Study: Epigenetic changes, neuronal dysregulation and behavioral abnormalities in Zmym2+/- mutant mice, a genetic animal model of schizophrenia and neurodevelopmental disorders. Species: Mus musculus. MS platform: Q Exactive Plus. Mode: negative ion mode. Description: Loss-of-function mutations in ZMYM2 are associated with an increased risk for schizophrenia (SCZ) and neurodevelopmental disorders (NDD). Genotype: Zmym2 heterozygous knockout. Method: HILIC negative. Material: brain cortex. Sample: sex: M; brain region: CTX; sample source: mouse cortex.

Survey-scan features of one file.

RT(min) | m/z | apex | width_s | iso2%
12.56 | 172.950 | 2.2e5 | 5 | -
12.57 | 76.970 | 1.3e6 | 2 | -
12.57 | 136.937 | 2.8e5 | 3 | -
12.57 | 122.976 | 3.6e5 | 3 | -
12.58 | 508.813 | 4.0e5 | 146 | -
12.60 | 73.030 | 2.0e5 | 4 | -
12.61 | 89.024 | 1.2e6 | 7 | -
12.62 | 172.951 | 2.1e5 | 10 | -
12.62 | 122.976 | 4.1e5 | 1 | -
12.62 | 136.937 | 2.8e5 | 11 | -
12.62 | 96.970 | 1.9e5 | 18 | -
12.62 | 116.035 | 1.3e5 | 185 | -
12.63 | 89.024 | 1.3e6 | 1 | -
12.63 | 130.087 | 1.5e5 | 15 | -
12.64 | 89.024 | 1.2e6 | 2 | -
12.67 | 76.970 | 1.3e6 | 3 | -
12.67 | 89.024 | 1.1e6 | 2 | -
12.67 | 154.941 | 1.4e5 | 5 | -
12.68 | 78.959 | 2.2e5 | 12 | -
12.68 | 154.941 | 1.5e5 | 8 | -
12.69 | 73.029 | 1.7e5 | 2 | -
12.70 | 89.024 | 1.3e6 | 2 | -
12.70 | 172.966 | 2.1e5 | 28 | -
12.70 | 154.954 | 1.4e5 | 4 | -
12.71 | 122.976 | 3.6e5 | 1 | -
12.73 | 73.029 | 2.1e5 | 2 | -
12.73 | 172.951 | 1.9e5 | 4 | -
12.74 | 156.944 | 1.5e6 | 28 | -
12.74 | 310.902 | 1.2e6 | 206 | -
12.74 | 412.826 | 9.4e5 | 162 | -
12.74 | 372.866 | 3.8e5 | 168 | -
12.74 | 172.951 | 2.0e5 | 7 | -
12.74 | 234.922 | 1.3e6 | 223 | -
12.74 | 397.865 | 1.4e5 | 121 | -
12.75 | 96.960 | 3.3e5 | 3 | -
12.76 | 96.960 | 3.1e5 | 1 | -
12.77 | 73.030 | 1.8e5 | 3 | -
12.78 | 76.970 | 1.3e6 | 2 | -
12.78 | 89.024 | 1.1e6 | 5 | -
12.79 | 94.981 | 1.4e6 | 3 | -
12.80 | 76.970 | 1.4e6 | 2 | -
12.81 | 122.976 | 3.6e5 | 4 | -
12.81 | 136.937 | 2.6e5 | 5 | -
12.81 | 78.959 | 1.8e5 | 9 | -
12.81 | 73.029 | 1.7e5 | 1 | -
12.82 | 172.951 | 1.9e5 | 7 | -
12.82 | 96.970 | 1.5e5 | 5 | -
12.83 | 172.951 | 1.7e5 | 5 | -
12.84 | 94.981 | 1.3e6 | 4 | -
12.84 | 76.970 | 1.2e6 | 3 | -
12.85 | 96.960 | 3.4e5 | 10 | -
12.85 | 122.976 | 3.2e5 | 2 | -
12.85 | 73.030 | 2.0e5 | 4 | -
12.85 | 136.937 | 2.3e5 | 2 | -
12.87 | 89.024 | 1.1e6 | 4 | -
12.88 | 76.970 | 1.3e6 | 3 | -
12.88 | 172.951 | 1.8e5 | 4 | -
12.89 | 89.024 | 1.2e6 | 1 | -
12.89 | 122.976 | 3.0e5 | 2 | -
12.89 | 154.954 | 1.4e5 | 8 | -
12.90 | 73.029 | 1.8e5 | 1 | -
12.90 | 96.970 | 1.5e5 | 3 | -
12.91 | 89.024 | 1.0e6 | 2 | -
12.92 | 96.970 | 1.6e5 | 4 | -
12.93 | 122.976 | 3.2e5 | 3 | -
12.93 | 136.937 | 3.0e5 | 6 | -
12.93 | 73.029 | 1.8e5 | 2 | -
12.93 | 172.950 | 2.0e5 | 7 | -
12.94 | 89.024 | 1.2e6 | 1 | -
12.95 | 94.981 | 1.4e6 | 4 | -
12.95 | 76.970 | 1.3e6 | 4 | -
12.95 | 73.029 | 2.0e5 | 3 | -
12.97 | 122.976 | 3.4e5 | 2 | -
12.98 | 156.944 | 1.3e6 | 1 | -
12.99 | 122.976 | 3.1e5 | 1 | -
12.99 | 96.970 | 1.4e5 | 2 | -
13.00 | 89.024 | 1.1e6 | 4 | -
13.01 | 122.976 | 3.3e5 | 3 | -
13.01 | 172.964 | 1.8e5 | 2 | -
13.02 | 96.970 | 1.6e5 | 3 | -
13.02 | 154.954 | 1.3e5 | 4 | -
13.03 | 130.087 | 1.6e5 | 19 | -
13.03 | 73.029 | 2.0e5 | 2 | -
13.05 | 156.944 | 1.4e6 | 5 | -
13.05 | 96.960 | 3.6e5 | 7 | -
13.06 | 352.859 | 1.3e6 | 123 | 18
13.06 | 136.937 | 3.8e5 | 17 | -
13.06 | 172.951 | 2.0e5 | 11 | -
13.06 | 491.802 | 1.5e5 | 9 | -
13.07 | 122.976 | 3.5e5 | 4 | -
13.07 | 550.769 | 3.2e5 | 154 | -
13.08 | 73.030 | 2.0e5 | 4 | -
13.08 | 154.954 | 1.3e5 | 4 | -
13.09 | 76.970 | 1.5e6 | 6 | -
13.10 | 172.952 | 1.9e5 | 2 | -
13.11 | 88.988 | 4.3e5 | 194 | -
13.11 | 172.966 | 2.2e5 | 21 | -
13.11 | 312.899 | 1.8e5 | 169 | -
13.11 | 122.976 | 3.6e5 | 3 | -
13.11 | 96.960 | 3.5e5 | 7 | -
13.11 | 96.970 | 1.6e5 | 6 | -
13.13 | 130.087 | 1.8e5 | 6 | -
13.14 | 172.951 | 2.2e5 | 7 | -
13.14 | 172.951 | 2.1e5 | 12 | -
13.15 | 89.024 | 1.1e6 | 11 | -
13.15 | 73.029 | 2.1e5 | 2 | -
13.16 | 122.976 | 3.3e5 | 2 | -
13.16 | 96.970 | 1.3e5 | 1 | -
13.18 | 96.970 | 1.3e5 | 1 | -
13.20 | 76.970 | 1.3e6 | 4 | -
13.20 | 73.029 | 2.0e5 | 4 | -
13.21 | 96.970 | 1.7e5 | 2 | -
13.22 | 94.981 | 1.3e6 | 2 | -
13.24 | 89.024 | 1.3e6 | 13 | -
13.25 | 154.954 | 1.3e5 | 10 | -
13.25 | 122.976 | 3.8e5 | 4 | -
13.25 | 96.960 | 3.3e5 | 6 | -
13.26 | 73.029 | 2.1e5 | 3 | -
13.26 | 172.950 | 2.1e5 | 17 | -
13.27 | 122.976 | 3.9e5 | 3 | -
13.28 | 76.970 | 1.4e6 | 2 | -
13.29 | 172.952 | 1.8e5 | 3 | -
13.29 | 311.902 | 2.5e5 | 197 | -
13.29 | 414.822 | 2.3e5 | 130 | -
13.29 | 78.959 | 1.7e5 | 9 | -
13.29 | 294.896 | 1.5e5 | 148 | -
13.30 | 73.030 | 1.8e5 | 2 | -
13.30 | 235.921 | 1.5e5 | 212 | -
13.30 | 96.970 | 1.6e5 | 5 | -
13.31 | 130.087 | 1.6e5 | 10 | -
13.32 | 76.970 | 1.4e6 | 2 | -
13.34 | 96.970 | 1.4e5 | 2 | -
13.35 | 76.970 | 1.3e6 | 2 | -
13.37 | 122.976 | 3.1e5 | 1 | -
13.38 | 96.970 | 1.3e5 | 2 | -
13.39 | 94.981 | 1.4e6 | 1 | -
13.41 | 76.970 | 1.3e6 | 3 | -
13.42 | 130.087 | 1.6e5 | 14 | -
13.43 | 76.970 | 1.2e6 | 2 | -
13.43 | 136.937 | 3.3e5 | 17 | -
13.43 | 73.029 | 2.1e5 | 2 | -
13.43 | 172.964 | 2.1e5 | 3 | -
13.43 | 172.951 | 2.1e5 | 9 | -
13.43 | 295.888 | 1.9e5 | 90 | -
13.43 | 96.970 | 1.8e5 | 3 | -
13.43 | 78.959 | 1.7e5 | 8 | -
13.43 | 156.944 | 1.5e6 | 16 | -
13.43 | 371.869 | 5.7e5 | 169 | -
13.44 | 292.946 | 2.0e5 | 169 | -
13.45 | 430.836 | 5.7e5 | 163 | -
13.45 | 122.976 | 3.6e5 | 3 | -
13.45 | 509.813 | 1.5e5 | 121 | -
13.45 | 89.024 | 1.2e6 | 5 | -
13.46 | 73.029 | 1.8e5 | 1 | -
13.46 | 154.954 | 1.4e5 | 8 | -
13.46 | 122.976 | 3.5e5 | 2 | -
13.47 | 94.981 | 1.4e6 | 3 | -
13.47 | 96.970 | 1.7e5 | 5 | -
13.48 | 89.024 | 1.0e6 | 1 | -
13.49 | 94.981 | 1.4e6 | 4 | -
13.49 | 96.960 | 3.8e5 | 17 | -
13.49 | 122.976 | 3.5e5 | 2 | -
13.49 | 73.029 | 1.9e5 | 3 | -
13.51 | 76.970 | 1.3e6 | 3 | -
13.51 | 89.024 | 1.1e6 | 3 | -
13.52 | 172.951 | 2.3e5 | 10 | -
13.53 | 89.024 | 1.1e6 | 1 | -
13.55 | 172.964 | 1.8e5 | 4 | -
13.55 | 76.970 | 1.3e6 | 3 | -
13.56 | 96.970 | 1.7e5 | 2 | -
13.57 | 136.937 | 3.7e5 | 4 | -
13.57 | 122.976 | 3.7e5 | 3 | -
13.57 | 73.029 | 2.0e5 | 2 | -
13.57 | 432.833 | 1.4e5 | 131 | -
13.57 | 294.889 | 1.1e6 | 195 | -
13.57 | 78.959 | 1.8e5 | 18 | -
13.58 | 76.970 | 1.4e6 | 5 | -
13.58 | 89.024 | 1.1e6 | 3 | -
13.61 | 122.976 | 3.4e5 | 3 | -
13.61 | 431.836 | 2.0e5 | 133 | -
13.62 | 89.024 | 1.2e6 | 6 | -
13.62 | 140.986 | 2.9e5 | 30 | -
13.64 | 73.030 | 2.0e5 | 4 | -
13.64 | 130.087 | 1.6e5 | 4 | -
13.64 | 96.960 | 3.5e5 | 13 | -
13.64 | 234.929 | 2.3e5 | 212 | -
13.64 | 172.964 | 2.2e5 | 4 | -
13.64 | 96.970 | 1.6e5 | 12 | -
13.64 | 551.769 | 1.4e5 | 32 | -
13.64 | 274.881 | 3.1e5 | 169 | -
13.65 | 136.937 | 4.1e5 | 13 | -
13.65 | 490.803 | 3.9e5 | 35 | -
13.66 | 172.951 | 2.3e5 | 9 | -
13.66 | 172.952 | 1.9e5 | 3 | -
13.67 | 76.970 | 1.3e6 | 3 | -
13.67 | 73.029 | 1.9e5 | 1 | -
13.70 | 89.024 | 1.1e6 | 2 | -
13.70 | 73.030 | 1.9e5 | 2 | -
13.71 | 122.976 | 3.7e5 | 3 | -
13.72 | 76.970 | 1.2e6 | 2 | -
